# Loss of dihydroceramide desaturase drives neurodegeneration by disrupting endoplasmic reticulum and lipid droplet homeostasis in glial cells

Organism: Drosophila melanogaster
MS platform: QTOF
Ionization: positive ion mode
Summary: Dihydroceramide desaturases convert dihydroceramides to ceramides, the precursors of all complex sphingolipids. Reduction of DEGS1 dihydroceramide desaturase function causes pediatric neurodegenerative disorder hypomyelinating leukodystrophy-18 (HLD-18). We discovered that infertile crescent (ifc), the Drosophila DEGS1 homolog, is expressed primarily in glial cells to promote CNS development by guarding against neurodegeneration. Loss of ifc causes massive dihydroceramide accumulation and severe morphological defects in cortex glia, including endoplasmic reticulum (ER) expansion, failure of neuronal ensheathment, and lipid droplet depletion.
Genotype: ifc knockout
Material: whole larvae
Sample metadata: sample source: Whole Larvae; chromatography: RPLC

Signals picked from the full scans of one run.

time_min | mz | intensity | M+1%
1.16 | 1281.171 | 1.3e4 | 44
1.17 | 1210.577 | 3.1e4 | 14
1.17 | 1210.376 | 2.1e4 | 35
1.17 | 1210.979 | 2.0e4 | -
1.17 | 1210.176 | 1.3e4 | 105
1.17 | 1214.974 | 1.2e4 | -
1.17 | 1215.174 | 1.2e4 | -
1.17 | 1265.162 | 1.2e4 | 42
1.17 | 1214.774 | 1.1e4 | 40
1.17 | 1215.374 | 9.0e3 | -
1.18 | 176.971 | 3.8e4 | -
1.18 | 1210.778 | 2.7e4 | -
1.18 | 1264.760 | 1.8e4 | 43
1.18 | 1264.562 | 1.3e4 | 69
1.18 | 1584.703 | 1.2e4 | 104
1.18 | 1268.166 | 1.1e4 | 73
1.18 | 1268.366 | 1.1e4 | 62
1.18 | 1261.557 | 9.3e3 | -
1.18 | 1267.965 | 9.3e3 | 84
1.19 | 1264.960 | 1.5e4 | 41
1.19 | 1580.447 | 1.1e4 | 125
1.19 | 1268.567 | 8.8e3 | 62
1.25 | 912.419 | 1.2e4 | 86
1.26 | 646.314 | 1.2e4 | 96
1.27 | 968.960 | 4.0e4 | 100
1.27 | 608.089 | 3.3e4 | 19
1.27 | 204.087 | 1.2e4 | -
1.28 | 666.129 | 1.7e4 | 24
1.28 | 768.122 | 1.6e4 | 32
1.29 | 464.081 | 1.8e4 | 19
1.29 | 485.359 | 1.7e4 | 30
1.30 | 403.254 | 1.5e4 | -
1.30 | 414.242 | 1.1e4 | 44
1.30 | 869.129 | 1.0e4 | 29
1.30 | 384.773 | 9.5e3 | 53
1.30 | 664.117 | 1.0e5 | 26
1.30 | 375.224 | 2.4e4 | 21
1.30 | 369.250 | 1.8e4 | 22
1.30 | 202.131 | 9.4e3 | -
1.30 | 542.068 | 8.9e3 | -
1.31 | 262.048 | 5.2e5 | 10
1.31 | 216.043 | 1.6e5 | 9
1.31 | 523.087 | 5.1e4 | 20
1.31 | 428.037 | 4.0e4 | 12
1.31 | 246.181 | 2.5e4 | 16
1.31 | 489.115 | 1.9e4 | 16
1.31 | 277.140 | 1.6e4 | -
1.31 | 427.095 | 1.5e4 | 20
1.31 | 335.073 | 1.2e4 | -
1.31 | 332.562 | 1.2e4 | 27
1.31 | 276.119 | 1.2e4 | -
1.31 | 278.087 | 1.1e4 | -
1.31 | 296.098 | 1.0e4 | -
1.31 | 1124.026 | 9.5e3 | 129
1.31 | 364.065 | 9.2e3 | -
1.32 | 348.071 | 2.0e5 | 13
1.32 | 309.166 | 1.6e5 | 14
1.32 | 308.091 | 9.1e4 | 10
1.32 | 522.077 | 4.4e4 | -
1.32 | 136.063 | 3.0e4 | -
1.32 | 199.016 | 2.6e4 | -
1.32 | 127.039 | 2.2e4 | -
1.32 | 361.173 | 2.1e4 | -
1.32 | 243.026 | 1.9e4 | -
1.32 | 434.061 | 1.8e4 | -
1.32 | 319.161 | 1.7e4 | 18
1.32 | 291.130 | 1.7e4 | -
1.32 | 225.016 | 1.6e4 | -
1.32 | 351.176 | 1.6e4 | -
1.32 | 291.153 | 1.6e4 | -
1.32 | 245.021 | 1.4e4 | -
1.32 | 522.203 | 1.4e4 | 23
1.32 | 273.145 | 1.2e4 | 24
1.32 | 109.028 | 1.1e4 | -
1.32 | 206.153 | 1.0e4 | 30
1.32 | 276.156 | 9.1e3 | -
1.32 | 279.156 | 9.0e3 | -
1.33 | 258.111 | 2.3e5 | 8
1.33 | 84.081 | 9.7e4 | 6
1.33 | 98.984 | 5.9e4 | -
1.33 | 189.160 | 5.8e4 | 11
1.33 | 266.160 | 5.3e4 | 11
1.33 | 161.128 | 4.6e4 | -
1.33 | 203.149 | 3.7e4 | -
1.33 | 123.055 | 2.7e4 | 9
1.33 | 233.150 | 2.6e4 | -
1.33 | 125.000 | 2.6e4 | -
1.33 | 266.124 | 1.7e4 | -
1.33 | 173.021 | 1.2e4 | -
1.33 | 282.120 | 1.1e4 | -
1.33 | 80.973 | 1.1e4 | -
1.33 | 604.164 | 1.0e4 | -
1.33 | 144.102 | 9.9e3 | -
1.34 | 175.120 | 1.5e6 | 7
1.34 | 184.074 | 6.0e5 | 5
1.34 | 217.130 | 2.6e5 | 9
1.34 | 284.030 | 8.2e4 | 9
1.34 | 130.092 | 7.1e4 | 7
1.34 | 147.113 | 4.8e4 | 7
1.34 | 527.158 | 4.2e4 | 22
1.34 | 358.186 | 3.9e4 | 15
1.34 | 283.019 | 3.9e4 | -
1.34 | 170.093 | 2.7e4 | -
1.34 | 158.092 | 2.5e4 | 7
1.34 | 159.160 | 1.9e4 | 9
1.34 | 330.073 | 1.7e4 | 10
1.34 | 689.211 | 1.3e4 | 30
1.34 | 255.097 | 1.2e4 | 13
1.35 | 162.113 | 2.5e5 | -
1.35 | 188.176 | 7.3e4 | -
1.35 | 280.092 | 6.0e4 | 8
1.35 | 548.172 | 3.8e4 | 20
1.35 | 360.150 | 2.9e4 | -
1.35 | 306.012 | 2.5e4 | 10
1.35 | 238.045 | 1.8e4 | -
1.35 | 331.148 | 1.4e4 | -
1.35 | 195.003 | 1.3e4 | -
1.35 | 245.161 | 1.1e4 | -
1.35 | 100.076 | 1.0e4 | -
1.35 | 171.149 | 8.8e3 | -
1.35 | 206.055 | 1.5e5 | 6
1.35 | 197.101 | 5.2e4 | -
1.35 | 433.093 | 1.7e4 | 21
1.35 | 146.982 | 1.5e4 | -
1.35 | 305.001 | 1.4e4 | -
1.35 | 219.083 | 1.4e4 | -
1.35 | 539.218 | 1.1e4 | -
1.35 | 296.066 | 8.9e3 | 13
1.36 | 228.037 | 1.5e4 | -
1.36 | 239.112 | 1.4e4 | -
1.36 | 260.027 | 9.7e3 | -
1.36 | 485.064 | 9.1e3 | 16
1.37 | 104.107 | 2.3e6 | 5
1.37 | 365.106 | 7.6e5 | 13
1.37 | 163.116 | 2.0e4 | -
1.38 | 423.064 | 3.8e4 | 14
1.38 | 146.117 | 2.3e4 | -
1.38 | 85.028 | 2.0e4 | 6
1.38 | 164.930 | 1.9e4 | -
1.38 | 80.947 | 1.3e4 | -
1.39 | 204.123 | 1.4e5 | 11
1.39 | 222.028 | 2.6e4 | 8
1.39 | 118.122 | 2.3e4 | 8
1.39 | 147.076 | 2.2e4 | -
1.40 | 130.049 | 6.6e4 | -
1.40 | 169.058 | 3.6e4 | -
1.40 | 439.038 | 1.7e4 | 16
1.40 | 180.903 | 9.2e3 | -
1.40 | 84.044 | 4.9e4 | 9
1.40 | 191.040 | 3.2e4 | -
1.40 | 192.026 | 9.7e3 | -
1.41 | 381.079 | 9.1e4 | 15
1.42 | 291.070 | 2.5e4 | 13
1.42 | 207.014 | 1.1e4 | -
1.42 | 203.052 | 9.6e3 | -
1.43 | 226.045 | 1.6e4 | 13
1.43 | 164.029 | 9.4e3 | -
1.44 | 160.034 | 3.1e4 | 6
1.44 | 102.054 | 1.5e4 | -
1.44 | 244.079 | 1.3e4 | -
1.44 | 148.061 | 9.0e3 | -
1.45 | 182.081 | 4.1e4 | 12
1.45 | 136.075 | 3.2e4 | -
1.45 | 165.054 | 2.8e4 | 13
1.45 | 241.154 | 2.2e4 | 16
1.45 | 200.040 | 1.1e4 | 7
1.45 | 156.042 | 1.0e4 | -
1.45 | 292.198 | 9.1e3 | 12
1.45 | 176.008 | 8.8e3 | -
1.45 | 116.070 | 6.8e5 | 6
1.45 | 307.044 | 5.8e4 | 12
1.45 | 118.085 | 4.5e4 | 8
1.45 | 123.047 | 1.3e4 | -
1.45 | 396.105 | 1.1e4 | 23
1.45 | 144.101 | 8.8e3 | -
1.46 | 178.057 | 4.6e4 | -
1.46 | 137.046 | 2.0e4 | -
1.46 | 176.065 | 1.4e4 | 10
1.47 | 86.096 | 2.5e5 | 6
1.47 | 132.101 | 1.2e5 | 10
1.47 | 130.089 | 3.1e4 | 10
1.47 | 389.111 | 1.9e4 | 23
1.47 | 205.096 | 1.4e4 | 17
1.48 | 120.080 | 9.4e4 | 9
1.48 | 166.086 | 5.0e4 | 10
1.48 | 188.070 | 2.9e4 | 16
1.48 | 103.053 | 1.7e4 | -
1.49 | 194.031 | 1.2e4 | 10
1.49 | 229.154 | 9.5e3 | 14
1.49 | 242.099 | 2.8e4 | 12
1.49 | 220.117 | 2.7e4 | 11
1.49 | 233.077 | 1.3e4 | -
1.49 | 258.073 | 1.2e4 | 15
1.49 | 195.121 | 1.2e4 | -
1.50 | 217.103 | 1.8e4 | -
1.51 | 137.058 | 1.9e5 | 10
1.51 | 188.174 | 6.6e4 | 13
1.51 | 154.084 | 5.4e4 | 10
1.51 | 91.053 | 4.2e4 | 9
1.51 | 124.038 | 1.6e4 | 7
1.51 | 119.047 | 1.6e4 | -
1.51 | 123.052 | 1.2e4 | -
1.52 | 196.095 | 3.2e5 | 12
1.52 | 218.077 | 3.4e4 | -
1.52 | 234.051 | 2.8e4 | 16
1.52 | 146.025 | 1.7e4 | -
1.53 | 110.070 | 2.8e5 | 6
1.53 | 83.059 | 2.8e4 | -
1.53 | 93.044 | 1.3e4 | -
1.53 | 82.052 | 9.7e3 | -
1.54 | 156.076 | 3.8e5 | -
1.57 | 100.075 | 1.0e4 | -
1.58 | 137.060 | 1.8e5 | 9
1.58 | 154.086 | 5.2e4 | 12
1.58 | 218.079 | 3.6e4 | 12
1.58 | 234.053 | 2.5e4 | -
1.58 | 217.105 | 9.5e3 | -
1.59 | 196.097 | 3.1e5 | 12
1.59 | 119.049 | 1.5e4 | -
1.59 | 146.027 | 1.2e4 | -
1.59 | 124.040 | 9.4e3 | -
1.59 | 317.093 | 3.5e4 | 16
1.59 | 301.119 | 3.4e4 | 14
1.60 | 180.102 | 1.7e4 | 17
1.60 | 249.158 | 1.2e4 | 14
1.61 | 227.175 | 3.3e4 | 15
1.61 | 121.063 | 2.0e4 | -
1.61 | 359.103 | 9.2e3 | 18
1.62 | 215.125 | 1.7e5 | -
1.62 | 231.099 | 5.7e4 | 10
1.62 | 59.049 | 1.8e4 | -
1.62 | 117.090 | 1.5e4 | -
1.62 | 131.128 | 1.2e4 | 11
1.63 | 193.143 | 4.6e4 | 12
1.64 | 114.091 | 1.2e4 | -
1.65 | 216.128 | 1.7e4 | -
1.66 | 150.112 | 3.0e4 | -
1.67 | 161.128 | 9.8e3 | -
1.69 | 298.187 | 1.6e4 | 19
1.72 | 273.167 | 3.2e4 | 14
1.72 | 251.185 | 1.5e4 | 15
1.72 | 289.141 | 9.2e3 | 14
1.73 | 759.383 | 1.0e4 | 44
1.78 | 309.227 | 1.2e4 | -
1.79 | 331.209 | 9.3e3 | 23
1.84 | 163.133 | 7.9e4 | 9
1.84 | 107.070 | 2.7e4 | 5
1.84 | 185.115 | 2.5e4 | 10
1.84 | 89.060 | 2.1e4 | 6
1.85 | 113.060 | 3.7e4 | 7
1.85 | 269.136 | 3.5e4 | 13
1.85 | 247.154 | 3.3e4 | 16
1.85 | 285.110 | 1.4e4 | 17
1.88 | 316.249 | 3.0e4 | 21
1.91 | 1014.544 | 1.1e4 | 112
1.91 | 1025.535 | 9.9e3 | 124
1.93 | 360.275 | 3.2e4 | 24
2.00 | 336.229 | 1.3e5 | 19
2.04 | 342.263 | 3.2e4 | 24
2.06 | 474.284 | 3.3e4 | -
2.07 | 387.179 | 1.1e5 | 23
2.07 | 404.206 | 9.3e4 | 22
2.07 | 488.300 | 5.4e4 | 31
2.07 | 425.135 | 5.0e4 | 25
2.07 | 431.217 | 2.8e4 | 28
2.07 | 445.232 | 2.5e4 | -
2.07 | 475.284 | 1.8e4 | 29
2.07 | 502.242 | 1.5e4 | 28
2.07 | 460.268 | 1.4e4 | 31
2.07 | 105.068 | 1.3e4 | 9
2.07 | 267.121 | 9.7e3 | 22
2.18 | 386.290 | 1.9e4 | -
2.19 | 362.244 | 4.1e4 | 22
2.23 | 338.244 | 8.8e4 | 23
2.24 | 350.244 | 3.1e4 | 24
2.27 | 246.243 | 2.4e5 | 15
2.27 | 228.232 | 3.4e4 | 15
2.27 | 583.255 | 1.9e4 | 39
2.31 | 113.060 | 8.1e4 | 8
2.31 | 318.192 | 7.8e4 | 18
2.31 | 301.165 | 2.2e4 | 19
2.32 | 323.147 | 2.1e4 | 18
2.34 | 344.280 | 2.9e5 | 20
2.35 | 130.050 | 2.1e4 | -
2.36 | 502.316 | 1.3e4 | 37
2.37 | 415.212 | 2.8e4 | 28
2.37 | 516.332 | 2.2e4 | 35
2.37 | 453.168 | 9.2e3 | 23
2.37 | 432.238 | 2.7e4 | 30
2.37 | 147.076 | 9.6e3 | 10
2.41 | 239.225 | 9.5e3 | 27
2.42 | 383.302 | 1.5e4 | 21
2.45 | 388.307 | 2.0e5 | 21
2.45 | 352.260 | 1.5e4 | 22
2.57 | 364.260 | 3.9e6 | 21
2.57 | 370.296 | 3.0e5 | 21
2.57 | 386.242 | 2.2e4 | 24
2.57 | 402.215 | 9.9e3 | -
2.59 | 316.212 | 6.1e4 | 20
2.59 | 750.445 | 1.1e4 | 42
2.62 | 260.259 | 3.0e4 | 16
2.69 | 414.322 | 6.4e4 | 27
2.70 | 304.300 | 2.2e4 | 23
2.70 | 514.360 | 1.2e4 | 32
2.72 | 358.296 | 1.2e5 | 22
2.72 | 175.119 | 2.4e4 | -
2.76 | 390.275 | 2.0e4 | 26
2.81 | 130.050 | 1.9e4 | 8
2.91 | 378.275 | 3.4e4 | 24
2.99 | 385.318 | 2.8e4 | 22
3.02 | 176.971 | 2.6e4 | -
3.02 | 364.210 | 1.2e4 | 19
3.03 | 366.276 | 1.8e5 | 23
3.03 | 342.228 | 8.5e4 | 20
3.06 | 330.228 | 3.7e4 | 18
3.06 | 378.225 | 2.0e4 | 22
3.07 | 356.244 | 5.6e4 | 22
3.07 | 629.510 | 3.4e4 | 43
3.08 | 274.275 | 6.8e5 | 17
3.08 | 256.264 | 7.1e4 | 19
3.08 | 457.364 | 1.2e4 | 29
3.15 | 422.327 | 1.3e4 | 30
3.20 | 468.309 | 1.5e4 | 23
3.20 | 396.311 | 9.6e3 | 32
3.20 | 452.322 | 1.5e4 | 25
3.21 | 429.369 | 3.3e4 | 28
3.21 | 400.281 | 1.8e4 | 26
3.21 | 84.044 | 1.5e4 | -
3.21 | 471.307 | 1.4e4 | 30
3.22 | 356.244 | 3.3e5 | 21
3.22 | 378.226 | 1.2e5 | 20
3.22 | 394.199 | 5.5e4 | 23
3.22 | 733.461 | 4.4e4 | 40
3.23 | 372.312 | 2.9e6 | 21
3.23 | 457.364 | 3.8e4 | 28
3.23 | 313.238 | 1.6e4 | 23
3.23 | 443.348 | 1.0e4 | -
3.23 | 148.061 | 9.7e3 | 10
3.35 | 392.291 | 6.5e4 | 25
3.40 | 300.290 | 1.5e4 | 19
3.43 | 416.337 | 7.1e4 | 23
3.44 | 380.291 | 2.2e4 | 26
3.46 | 468.309 | 1.6e5 | 22
3.51 | 494.325 | 1.0e5 | 25
3.54 | 398.327 | 1.1e6 | 25
3.60 | 103.955 | 1.1e4 | -
3.64 | 426.262 | 1.8e4 | 23
3.69 | 709.461 | 4.4e4 | 42
3.69 | 687.479 | 8.9e3 | 46
3.69 | 344.244 | 4.3e5 | 18
3.69 | 366.226 | 1.1e5 | 19
3.69 | 382.199 | 3.0e4 | 23
3.69 | 134.045 | 2.0e4 | 5
3.69 | 388.281 | 1.3e4 | 24
3.72 | 288.290 | 1.5e4 | 19
3.72 | 452.277 | 1.0e4 | 24
3.74 | 141.113 | 1.9e4 | -
3.74 | 352.935 | 9.4e3 | -
3.79 | 494.325 | 3.5e5 | 27
3.86 | 332.331 | 2.5e4 | 26
3.86 | 442.353 | 2.0e4 | 32
3.93 | 386.327 | 2.8e4 | 25
3.95 | 148.061 | 8.9e3 | 10
3.96 | 358.260 | 2.2e5 | 20
3.96 | 380.241 | 9.7e4 | 21
3.96 | 520.340 | 5.1e4 | 31
3.96 | 459.379 | 4.1e4 | 30
3.96 | 396.215 | 3.4e4 | 23
3.96 | 737.492 | 2.3e4 | 44
3.96 | 402.296 | 1.9e4 | 23
3.97 | 445.364 | 1.3e4 | 23
3.97 | 431.348 | 9.8e3 | 27
3.98 | 149.024 | 1.1e4 | 11
3.99 | 424.343 | 1.5e5 | 26
3.99 | 452.277 | 3.7e4 | 24
4.27 | 398.326 | 1.0e4 | -
4.28 | 520.340 | 9.3e4 | 27
4.40 | 406.257 | 2.7e4 | 25
4.41 | 384.275 | 4.7e4 | 24
4.41 | 422.230 | 1.2e4 | 22
4.41 | 485.395 | 1.1e4 | 28
4.47 | 102.177 | 1.3e5 | -
4.50 | 394.306 | 8.9e3 | 28
4.51 | 478.293 | 1.4e4 | 28
4.56 | 810.557 | 1.1e4 | 48
4.59 | 302.306 | 2.2e4 | 24
4.61 | 581.309 | 1.3e4 | 32
4.63 | 766.531 | 1.8e4 | 44
4.63 | 400.342 | 1.6e4 | 26
4.71 | 722.505 | 2.4e4 | 45
4.79 | 678.479 | 2.7e4 | 40
4.80 | 496.340 | 2.2e4 | 28
4.84 | 457.401 | 3.4e5 | 28
4.86 | 400.343 | 1.2e6 | 25
4.88 | 634.452 | 2.5e4 | 38
4.91 | 121.051 | 3.9e4 | -
4.98 | 590.426 | 1.8e4 | 35
5.07 | 546.400 | 1.1e4 | 37
5.12 | 454.293 | 1.1e4 | 23
5.25 | 496.341 | 3.3e5 | 24
